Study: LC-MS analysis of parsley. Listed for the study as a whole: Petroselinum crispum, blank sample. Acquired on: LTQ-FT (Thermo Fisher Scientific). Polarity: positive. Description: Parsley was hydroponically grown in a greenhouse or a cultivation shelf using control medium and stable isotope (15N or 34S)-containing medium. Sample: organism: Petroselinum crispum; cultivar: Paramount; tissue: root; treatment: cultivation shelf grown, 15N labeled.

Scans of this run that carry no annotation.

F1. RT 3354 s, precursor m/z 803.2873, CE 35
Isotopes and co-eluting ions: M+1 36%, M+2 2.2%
strong (>30%): 655.415 673.429 784.354 785.477
medium (5-30%): 259.177 551.315 569.337 579.445 597.300 637.502 654.419 672.489 727.426 767.459

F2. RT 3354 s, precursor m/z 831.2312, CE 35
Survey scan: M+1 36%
strong (>30%): 271.079 519.211
medium (5-30%): 433.104 547.276 565.376 583.455 745.260 813.275
weak (<5%): 313.135 367.262 475.207 525.287 543.243 795.276

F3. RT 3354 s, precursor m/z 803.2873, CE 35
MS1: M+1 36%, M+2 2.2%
strong (>30%): 655.399 673.407 785.375
medium (5-30%): 259.189 569.342 579.281 597.264 637.359 656.421 674.424 727.383 767.397 786.402
weak (<5%): 709.413

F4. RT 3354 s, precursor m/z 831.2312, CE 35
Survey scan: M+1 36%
strong (>30%): 271.124 519.195
medium (5-30%): 272.087 433.144 520.243 583.314 813.273 814.269
weak (<5%): 313.199 547.314 565.252 584.384 745.228 795.292

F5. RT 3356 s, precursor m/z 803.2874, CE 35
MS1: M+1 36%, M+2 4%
strong (>30%): 655.395 673.415 784.387 785.426
medium (5-30%): 259.269 551.446 569.391 579.344 597.338 637.441 654.398 672.337 727.478 767.493

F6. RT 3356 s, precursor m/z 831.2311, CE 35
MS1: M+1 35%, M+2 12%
strong (>30%): 271.117 519.222
medium (5-30%): 433.196 565.282 583.419 795.245 813.379
weak (<5%): 313.215 475.316 501.281 547.422 745.246 777.353 812.444

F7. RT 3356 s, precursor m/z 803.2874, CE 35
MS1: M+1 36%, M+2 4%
strong (>30%): 655.392 673.342 785.383
medium (5-30%): 259.263 569.426 579.268 597.287 637.506 656.430 674.409 727.344 767.370 786.332
weak (<5%): 709.372

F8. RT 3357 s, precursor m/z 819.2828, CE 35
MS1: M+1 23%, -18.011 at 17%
strong (>30%): 671.377 688.597 689.381 800.586 801.515
medium (5-30%): 577.282 594.534 595.392 612.581 613.344 653.368 670.451 743.272 783.473

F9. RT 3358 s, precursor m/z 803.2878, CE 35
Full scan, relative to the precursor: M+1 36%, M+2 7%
strong (>30%): 655.378 673.432 784.532 785.505
medium (5-30%): 259.238 551.498 569.302 579.410 597.330 637.325 654.342 672.631 727.455 767.567

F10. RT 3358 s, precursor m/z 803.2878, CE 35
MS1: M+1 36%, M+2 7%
strong (>30%): 655.392 673.378 785.405
medium (5-30%): 259.153 569.444 579.323 597.321 637.484 656.425 674.349 709.393 727.478 767.424 786.402

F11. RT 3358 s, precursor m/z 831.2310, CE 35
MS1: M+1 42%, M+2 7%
strong (>30%): 271.168 519.202
medium (5-30%): 433.137 547.329 565.303 583.309 795.274 812.543 813.364
weak (<5%): 313.099 475.345 501.212 543.348 777.083

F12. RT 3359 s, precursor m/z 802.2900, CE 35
strong (>30%): 654.416 671.353 672.408 783.378 784.433
medium (5-30%): 259.186 550.433 578.312 579.325 596.394 653.497 655.410 673.422 766.394

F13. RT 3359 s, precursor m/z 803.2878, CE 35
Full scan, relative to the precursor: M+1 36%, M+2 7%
strong (>30%): 656.389 674.360 786.424
medium (5-30%): 570.396 580.374 598.338 655.338 657.355 673.471 675.405 710.345 728.311 768.399 787.440

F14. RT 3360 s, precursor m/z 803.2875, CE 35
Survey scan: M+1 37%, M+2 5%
strong (>30%): 655.411 673.395 784.470 785.402
medium (5-30%): 551.416 569.409 579.390 596.684 597.389 637.521 654.398 672.387 727.422 767.500

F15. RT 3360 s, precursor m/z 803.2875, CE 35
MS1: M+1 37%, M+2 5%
strong (>30%): 655.397 673.366 785.388
medium (5-30%): 259.208 551.374 569.388 579.402 597.316 637.434 656.365 674.362 727.357 767.410 786.375

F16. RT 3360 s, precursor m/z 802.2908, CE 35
strong (>30%): 654.388 671.394 672.423 783.495 784.409
medium (5-30%): 259.273 578.285 579.357 596.223 653.520 655.393 725.335 726.407 766.433

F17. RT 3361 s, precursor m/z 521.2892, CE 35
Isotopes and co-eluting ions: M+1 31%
strong (>30%): 391.358
medium (5-30%): 359.220 390.480 503.424
weak (<5%): 323.260 341.414 373.428 435.324 453.360 471.347 485.462 489.357 502.521

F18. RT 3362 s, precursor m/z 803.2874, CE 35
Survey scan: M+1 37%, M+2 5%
strong (>30%): 655.409 673.416 784.339 785.394
medium (5-30%): 259.261 551.259 569.473 579.357 597.321 637.485 654.422 672.600 727.456 767.514

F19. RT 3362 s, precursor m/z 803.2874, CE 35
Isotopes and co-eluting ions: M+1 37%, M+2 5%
strong (>30%): 655.393 673.395 785.428
medium (5-30%): 259.212 569.372 579.383 597.288 637.395 656.397 674.391 727.369 767.438 786.556
weak (<5%): 551.343

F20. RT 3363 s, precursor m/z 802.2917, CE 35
strong (>30%): 654.436 672.383 783.382 784.378
medium (5-30%): 578.340 579.324 596.354 653.544 655.440 671.339 673.389 725.323 726.388 766.449

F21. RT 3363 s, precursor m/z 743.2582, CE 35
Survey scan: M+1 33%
strong (>30%): 343.188 595.337 613.386 725.285
medium (5-30%): 433.308 509.230 594.341 612.625 667.559
weak (<5%): 443.230 491.470 573.346 577.327 666.818

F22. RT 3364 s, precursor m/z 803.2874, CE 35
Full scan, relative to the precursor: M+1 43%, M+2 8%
strong (>30%): 655.418 673.388 784.476 785.495
medium (5-30%): 259.193 551.370 569.401 579.465 597.423 637.466 654.487 672.292 727.385 767.480

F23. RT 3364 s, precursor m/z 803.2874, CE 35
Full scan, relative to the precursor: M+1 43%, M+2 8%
strong (>30%): 655.395 673.363 785.380
medium (5-30%): 259.143 569.362 579.340 597.308 637.392 656.386 674.373 727.363 767.524 786.475
weak (<5%): 709.333

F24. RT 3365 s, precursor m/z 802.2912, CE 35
strong (>30%): 654.415 672.371 783.385 784.419
medium (5-30%): 568.497 578.534 579.444 596.374 597.372 653.525 655.385 671.304 726.436 766.508

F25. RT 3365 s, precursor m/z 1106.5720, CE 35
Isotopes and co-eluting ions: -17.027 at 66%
strong (>30%): 569.342 836.972 877.278 1016.968 1077.490 1089.462
medium (5-30%): 664.297 709.323 795.376 921.399 955.565 977.204

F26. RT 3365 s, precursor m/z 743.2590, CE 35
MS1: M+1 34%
strong (>30%): 343.207 595.210 613.343 725.402
medium (5-30%): 433.258 509.378 612.345 667.428 724.391
weak (<5%): 342.174 491.288 573.380 577.322 707.502

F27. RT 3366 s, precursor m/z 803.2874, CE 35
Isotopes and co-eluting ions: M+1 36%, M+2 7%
strong (>30%): 655.445 673.383 784.497 785.491
medium (5-30%): 259.248 569.382 579.428 597.311 637.503 654.428 672.563 709.446 727.380 767.392

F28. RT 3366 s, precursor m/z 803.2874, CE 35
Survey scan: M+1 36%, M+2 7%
strong (>30%): 655.406 673.360 785.354
medium (5-30%): 259.167 569.400 579.351 597.306 637.414 656.362 674.341 727.384 767.451 786.519
weak (<5%): 551.352

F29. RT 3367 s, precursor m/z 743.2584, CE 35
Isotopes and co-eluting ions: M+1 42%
strong (>30%): 343.254 595.331 613.395 725.539
medium (5-30%): 433.326 509.330 594.445 612.622 667.465 707.305 724.854
weak (<5%): 577.497 649.372 666.784

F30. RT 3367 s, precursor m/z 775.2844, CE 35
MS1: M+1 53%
strong (>30%): 757.408
medium (5-30%): 465.224 595.437 609.527 627.349 645.407 699.366 725.485 739.298 743.253 756.453
weak (<5%): 447.255 527.317 577.157

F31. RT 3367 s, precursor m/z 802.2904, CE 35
strong (>30%): 654.411 672.349 783.457 784.446
medium (5-30%): 568.402 578.362 579.447 596.415 653.393 655.365 671.330 725.194 726.343 766.523

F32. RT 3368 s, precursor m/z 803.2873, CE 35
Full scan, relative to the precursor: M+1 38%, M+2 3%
strong (>30%): 654.486 655.408 673.399 784.375 785.413
medium (5-30%): 259.216 491.294 569.341 579.352 597.398 637.421 672.327 727.503 767.487

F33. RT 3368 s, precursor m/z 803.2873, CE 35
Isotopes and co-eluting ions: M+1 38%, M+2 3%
strong (>30%): 655.389 673.348 785.371
medium (5-30%): 259.173 569.397 579.329 597.338 637.443 656.382 674.382 727.355 767.395 786.426
weak (<5%): 347.241

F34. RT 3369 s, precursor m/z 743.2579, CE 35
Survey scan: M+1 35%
strong (>30%): 595.393 613.426 725.405
medium (5-30%): 343.249 433.320 509.278 594.639 612.459 667.600 724.473
weak (<5%): 577.356 649.333 666.961 707.334

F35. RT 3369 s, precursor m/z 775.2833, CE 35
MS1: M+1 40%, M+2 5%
strong (>30%): 757.418
medium (5-30%): 609.369 627.334 645.407 699.403 725.454 739.410 743.477
weak (<5%): 447.179 465.305 527.287 595.352 681.524 721.239

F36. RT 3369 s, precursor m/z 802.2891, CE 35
strong (>30%): 654.410 671.593 672.441 783.499 784.427
medium (5-30%): 578.316 579.247 596.410 653.468 655.395 673.621 725.378 726.387 766.576

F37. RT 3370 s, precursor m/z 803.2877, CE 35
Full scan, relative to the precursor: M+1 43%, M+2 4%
strong (>30%): 655.416 673.421 784.416 785.469
medium (5-30%): 259.299 569.377 579.405 597.397 637.498 654.423 672.364 727.485 766.521 767.416

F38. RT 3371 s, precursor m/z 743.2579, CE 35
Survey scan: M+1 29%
strong (>30%): 595.356 613.473 725.391
medium (5-30%): 343.307 433.383 577.423 612.680 667.356 724.626
weak (<5%): 509.407 559.424 594.356 649.404 707.427

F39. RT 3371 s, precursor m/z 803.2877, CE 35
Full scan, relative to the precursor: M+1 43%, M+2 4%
strong (>30%): 655.372 673.375 785.345
medium (5-30%): 259.161 569.442 579.334 597.315 637.492 656.352 674.362 709.337 727.391 767.464 786.509

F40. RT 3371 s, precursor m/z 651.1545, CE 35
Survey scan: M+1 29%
strong (>30%): 271.117 519.278
medium (5-30%): 433.141
weak (<5%): 272.163 313.278 403.275 475.269 501.152 564.604 565.226 607.487 618.397 633.262

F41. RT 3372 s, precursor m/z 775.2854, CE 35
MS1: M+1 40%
strong (>30%): 757.411
medium (5-30%): 447.288 465.080 609.360 627.439 645.329 699.326 721.407 725.461 739.335 743.320 756.451
weak (<5%): 626.630 681.287

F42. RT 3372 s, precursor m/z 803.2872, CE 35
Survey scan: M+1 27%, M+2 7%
strong (>30%): 579.358 654.599 655.397 673.426 784.389 785.488
medium (5-30%): 551.404 569.285 596.549 597.399 637.436 672.582 727.441 767.492

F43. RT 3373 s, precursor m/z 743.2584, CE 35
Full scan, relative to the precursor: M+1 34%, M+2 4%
strong (>30%): 595.467 725.401
medium (5-30%): 343.263 433.279 577.387 594.634 612.904 613.550 667.276 724.555
weak (<5%): 311.235 491.396 649.575 707.357

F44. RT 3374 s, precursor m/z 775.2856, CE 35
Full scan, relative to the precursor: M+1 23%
strong (>30%): 739.328 743.419 757.405
medium (5-30%): 447.356 595.384 609.419 613.336 626.760 627.486 645.287 699.486 721.359 725.479 756.632

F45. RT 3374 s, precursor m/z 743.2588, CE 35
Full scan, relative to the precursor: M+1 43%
strong (>30%): 725.389
medium (5-30%): 343.284 433.339 559.466 577.301 594.659 595.419 613.351 667.380 707.373 724.495
weak (<5%): 311.137 509.317 612.341

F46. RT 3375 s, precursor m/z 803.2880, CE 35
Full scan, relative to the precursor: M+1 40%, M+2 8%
strong (>30%): 655.371 673.413 784.476 785.476
medium (5-30%): 259.282 569.294 579.286 596.286 597.420 637.430 654.349 672.485 727.402 767.493

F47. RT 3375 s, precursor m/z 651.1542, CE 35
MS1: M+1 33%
strong (>30%): 271.066 519.260
medium (5-30%): 433.212 565.247
weak (<5%): 403.260 475.187 607.437 618.408 632.327 633.318

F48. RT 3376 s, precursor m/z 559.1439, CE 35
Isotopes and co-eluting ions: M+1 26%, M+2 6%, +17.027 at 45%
strong (>30%): 527.409 540.595 541.500
medium (5-30%): 410.414 411.360 429.230 437.221 439.193 474.302 483.343 523.445 529.239 549.326 550.031

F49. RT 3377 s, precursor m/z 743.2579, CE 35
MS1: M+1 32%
strong (>30%): 595.347 725.399
medium (5-30%): 311.195 433.416 491.340 559.359 576.804 577.466 613.331 649.292 667.400 707.451 724.574
weak (<5%): 343.263

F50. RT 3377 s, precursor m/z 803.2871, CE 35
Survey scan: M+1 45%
strong (>30%): 655.504 673.415 784.586 785.419
medium (5-30%): 579.453 596.482 597.305 637.425 654.358 672.393 709.335 726.201 727.483 767.514

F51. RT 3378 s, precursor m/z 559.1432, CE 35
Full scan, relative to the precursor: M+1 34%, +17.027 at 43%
strong (>30%): 540.445 541.341
medium (5-30%): 385.326 411.316 419.258 425.253 493.730 499.730 511.873 513.311 523.075 527.358 542.131 549.589

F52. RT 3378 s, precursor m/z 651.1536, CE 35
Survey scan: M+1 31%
strong (>30%): 271.064 519.183
medium (5-30%): 433.265 565.269
weak (<5%): 403.350 475.283 501.183 601.819 619.627 632.589 633.421

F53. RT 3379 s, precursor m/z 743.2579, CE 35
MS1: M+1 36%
strong (>30%): 577.390 595.402 725.348
medium (5-30%): 311.118 433.331 455.201 559.398 594.694 612.574 613.357 649.390 667.475 707.444 724.494

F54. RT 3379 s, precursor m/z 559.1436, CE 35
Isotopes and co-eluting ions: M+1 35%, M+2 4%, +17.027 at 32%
strong (>30%): 541.415
medium (5-30%): 427.040 429.282 467.176 476.479 484.265 494.492 522.342 523.320 526.742 527.525 540.421 549.560 550.398

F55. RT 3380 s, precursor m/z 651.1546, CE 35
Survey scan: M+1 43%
strong (>30%): 271.148 519.215
medium (5-30%): 433.181
weak (<5%): 403.057 457.331 475.219 501.377 565.280 607.409 632.373 633.347

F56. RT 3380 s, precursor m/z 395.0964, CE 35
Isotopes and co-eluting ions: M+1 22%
strong (>30%): 146.962
medium (5-30%): 165.078 291.151 377.230
weak (<5%): 118.988 127.088 213.042 231.075 292.327 329.287 349.140 362.222 385.426 386.325

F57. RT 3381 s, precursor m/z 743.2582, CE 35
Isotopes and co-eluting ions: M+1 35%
strong (>30%): 577.437 595.343 613.341 724.652 725.441
medium (5-30%): 311.229 433.398 491.422 499.336 559.378 649.367 667.498 706.958 707.576

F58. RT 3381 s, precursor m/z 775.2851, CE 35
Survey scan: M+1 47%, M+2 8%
strong (>30%): 739.434 757.493
medium (5-30%): 465.123 527.252 577.324 595.146 609.452 627.337 645.329 699.318 721.513 725.451 743.390 756.622

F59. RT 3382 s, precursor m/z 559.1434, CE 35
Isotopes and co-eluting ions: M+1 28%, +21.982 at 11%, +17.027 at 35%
strong (>30%): 540.499 541.386
medium (5-30%): 393.277 439.299 484.764 486.863 517.417 522.697 523.534 525.513 527.418 531.638 535.495 549.601

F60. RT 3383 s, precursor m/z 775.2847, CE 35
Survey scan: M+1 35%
strong (>30%): 739.181 756.717 757.404
medium (5-30%): 447.200 527.325 595.442 609.416 627.499 644.861 645.497 699.365 721.436 725.455 743.389

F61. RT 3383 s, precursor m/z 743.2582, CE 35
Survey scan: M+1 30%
strong (>30%): 577.423 595.433 613.420 724.547 725.456
medium (5-30%): 311.277 433.319 491.264 559.419 576.684 594.622 667.277 706.724 707.395

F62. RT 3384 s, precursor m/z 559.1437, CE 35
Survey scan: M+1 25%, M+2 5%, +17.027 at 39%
strong (>30%): 540.344 541.326
medium (5-30%): 347.346 436.294 485.276 513.206 522.317 523.174 544.055 549.994
weak (<5%): 410.257 494.381 498.671 526.877

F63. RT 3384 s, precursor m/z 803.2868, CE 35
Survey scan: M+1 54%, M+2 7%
strong (>30%): 655.429 785.411
medium (5-30%): 275.335 347.193 491.293 509.457 579.458 637.429 654.487 672.331 673.385 727.431 767.506 784.648

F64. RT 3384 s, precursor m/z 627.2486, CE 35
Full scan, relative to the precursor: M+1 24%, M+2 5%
strong (>30%): 479.383 609.459
medium (5-30%): 273.014 277.176 315.293 401.197 403.317 461.333 473.219 497.334 533.447 549.418 551.516 608.314

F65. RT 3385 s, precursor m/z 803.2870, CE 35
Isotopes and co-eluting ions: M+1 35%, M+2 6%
strong (>30%): 655.386 785.386
medium (5-30%): 275.255 347.275 491.369 509.312 579.489 637.251 654.417 672.350 673.370 767.434 784.491
weak (<5%): 766.338

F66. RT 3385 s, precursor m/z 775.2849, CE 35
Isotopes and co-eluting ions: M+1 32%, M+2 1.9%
strong (>30%): 609.370 645.321 739.468 756.808 757.534
medium (5-30%): 447.255 465.235 527.390 595.364 627.439 699.407 721.495 725.387 738.639

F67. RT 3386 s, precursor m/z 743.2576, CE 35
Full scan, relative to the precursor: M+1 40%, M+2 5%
strong (>30%): 577.301 595.371 613.355 707.479 725.448
medium (5-30%): 311.272 433.353 509.285 559.354 594.651 612.551 649.311 667.275 724.678

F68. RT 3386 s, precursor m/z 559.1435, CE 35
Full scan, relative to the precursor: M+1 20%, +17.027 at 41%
strong (>30%): 523.314 540.442 541.264
medium (5-30%): 329.306 330.192 355.308 388.462 454.835 484.357 498.517 520.538 522.386 541.893 549.237

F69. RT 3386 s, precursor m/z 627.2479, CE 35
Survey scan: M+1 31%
strong (>30%): 479.367 609.372
medium (5-30%): 277.173 293.151 315.210 401.317 403.356 419.323 461.166 463.349 473.347 533.360 549.467 608.332

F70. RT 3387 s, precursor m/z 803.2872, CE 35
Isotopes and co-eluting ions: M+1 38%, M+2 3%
strong (>30%): 654.617 655.430 785.492
medium (5-30%): 275.220 347.302 491.300 509.315 579.235 636.530 637.455 672.450 673.443 767.490 784.487

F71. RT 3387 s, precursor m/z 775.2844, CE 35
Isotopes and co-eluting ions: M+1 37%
strong (>30%): 739.476 757.375
medium (5-30%): 447.302 465.174 527.362 595.445 609.309 627.331 645.369 699.465 721.413 725.449 738.375 756.611

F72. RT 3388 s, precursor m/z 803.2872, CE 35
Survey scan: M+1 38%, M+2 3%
strong (>30%): 655.392 785.406
medium (5-30%): 275.237 347.310 491.350 509.328 579.340 637.420 656.417 673.321 767.393 786.387
weak (<5%): 277.217 727.346

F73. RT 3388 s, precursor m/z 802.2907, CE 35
strong (>30%): 654.454 784.484
medium (5-30%): 275.222 346.136 491.468 636.431 637.511 653.671 655.339 671.567 672.398 726.343 766.427 783.487

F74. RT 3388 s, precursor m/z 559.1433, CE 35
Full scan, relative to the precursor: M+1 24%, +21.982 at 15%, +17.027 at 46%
strong (>30%): 540.422 541.357
medium (5-30%): 337.212 411.209 419.256 438.389 441.244 513.470 515.731 522.542 523.239 531.402 544.100 549.526

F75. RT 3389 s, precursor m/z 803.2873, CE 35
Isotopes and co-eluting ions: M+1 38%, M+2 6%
strong (>30%): 655.392 785.484
medium (5-30%): 275.178 347.232 491.355 509.397 579.481 637.426 654.416 673.336 767.406 784.383
weak (<5%): 277.196 672.291

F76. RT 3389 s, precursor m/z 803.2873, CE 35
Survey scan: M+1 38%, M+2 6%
strong (>30%): 655.417 785.374
medium (5-30%): 275.244 347.199 491.346 509.345 579.379 637.397 654.792 656.432 673.331 767.435 786.503
weak (<5%): 638.426

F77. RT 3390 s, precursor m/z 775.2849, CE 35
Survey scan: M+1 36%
strong (>30%): 739.463 757.478
medium (5-30%): 447.289 465.221 527.354 609.308 627.359 645.328 699.519 721.314 725.456 738.675 743.367 756.638

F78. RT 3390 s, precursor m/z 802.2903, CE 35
strong (>30%): 636.322 654.440 784.491
medium (5-30%): 275.235 346.255 491.378 509.422 637.400 653.475 655.395 671.205 672.328 766.550 783.494

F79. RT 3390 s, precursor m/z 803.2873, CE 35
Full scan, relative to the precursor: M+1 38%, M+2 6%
strong (>30%): 656.416 786.375
medium (5-30%): 347.240 492.328 510.333 580.387 638.469 639.445 655.502 657.439 674.357 728.318 768.403 787.424

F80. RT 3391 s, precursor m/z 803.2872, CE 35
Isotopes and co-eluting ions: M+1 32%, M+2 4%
strong (>30%): 655.399 785.419
medium (5-30%): 275.272 347.206 491.268 509.212 579.243 637.415 654.555 672.493 673.425 767.394 784.419
weak (<5%): 766.436

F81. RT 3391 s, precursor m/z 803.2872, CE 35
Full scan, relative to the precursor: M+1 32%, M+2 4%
strong (>30%): 655.425 785.382
medium (5-30%): 275.219 347.250 491.315 509.293 579.272 637.398 656.423 673.356 767.443 786.517
weak (<5%): 727.358 768.424

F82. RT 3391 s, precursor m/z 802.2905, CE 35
strong (>30%): 654.338 784.392
medium (5-30%): 275.209 346.270 490.410 491.310 509.397 636.451 637.540 655.381 671.419 672.388 766.329 783.537

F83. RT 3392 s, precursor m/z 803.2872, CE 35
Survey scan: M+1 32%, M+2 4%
strong (>30%): 656.449 786.377
medium (5-30%): 347.168 492.356 510.346 580.344 637.562 638.457 655.672 657.470 674.369 728.268 768.414 787.392

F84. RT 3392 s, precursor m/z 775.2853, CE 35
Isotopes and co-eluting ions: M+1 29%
strong (>30%): 609.342 739.316 756.737 757.490
medium (5-30%): 447.276 465.178 527.357 595.496 627.330 645.418 699.288 721.404 725.374 743.346

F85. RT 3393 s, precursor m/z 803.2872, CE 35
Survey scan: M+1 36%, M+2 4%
strong (>30%): 655.324 785.405
medium (5-30%): 275.278 347.167 491.284 509.267 579.428 637.417 673.355 767.455 784.585
weak (<5%): 277.110 477.257 672.434

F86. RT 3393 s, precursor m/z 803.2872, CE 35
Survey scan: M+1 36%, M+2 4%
strong (>30%): 655.408 785.383
medium (5-30%): 275.224 347.171 491.359 509.311 579.337 637.405 656.419 673.326 767.432 786.512
weak (<5%): 277.208 727.286

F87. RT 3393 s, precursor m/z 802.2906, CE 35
strong (>30%): 654.441 784.433
medium (5-30%): 275.224 346.190 490.285 491.325 578.325 636.408 637.461 653.528 655.407 672.357 766.485 783.497

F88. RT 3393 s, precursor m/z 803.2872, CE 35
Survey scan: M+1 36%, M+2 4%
strong (>30%): 656.407 786.413
medium (5-30%): 347.224 492.339 510.309 580.374 637.500 638.452 655.535 657.495 674.348 728.352 768.393 787.462

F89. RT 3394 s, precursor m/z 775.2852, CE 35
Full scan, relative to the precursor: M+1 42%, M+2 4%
strong (>30%): 739.365 757.472
medium (5-30%): 447.343 465.164 527.335 595.282 609.337 627.325 645.365 699.522 721.451 725.238 738.441 756.630

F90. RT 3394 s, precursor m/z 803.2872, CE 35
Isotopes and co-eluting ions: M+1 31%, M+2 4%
strong (>30%): 655.424 785.385
medium (5-30%): 275.295 347.230 491.424 509.259 579.401 637.322 654.420 673.405 767.493 784.597
weak (<5%): 477.314 766.551

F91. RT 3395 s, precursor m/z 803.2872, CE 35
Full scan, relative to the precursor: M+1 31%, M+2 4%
strong (>30%): 655.402 785.380
medium (5-30%): 275.204 347.230 491.390 509.313 579.366 637.447 638.387 656.434 673.341 767.390 768.466 786.478
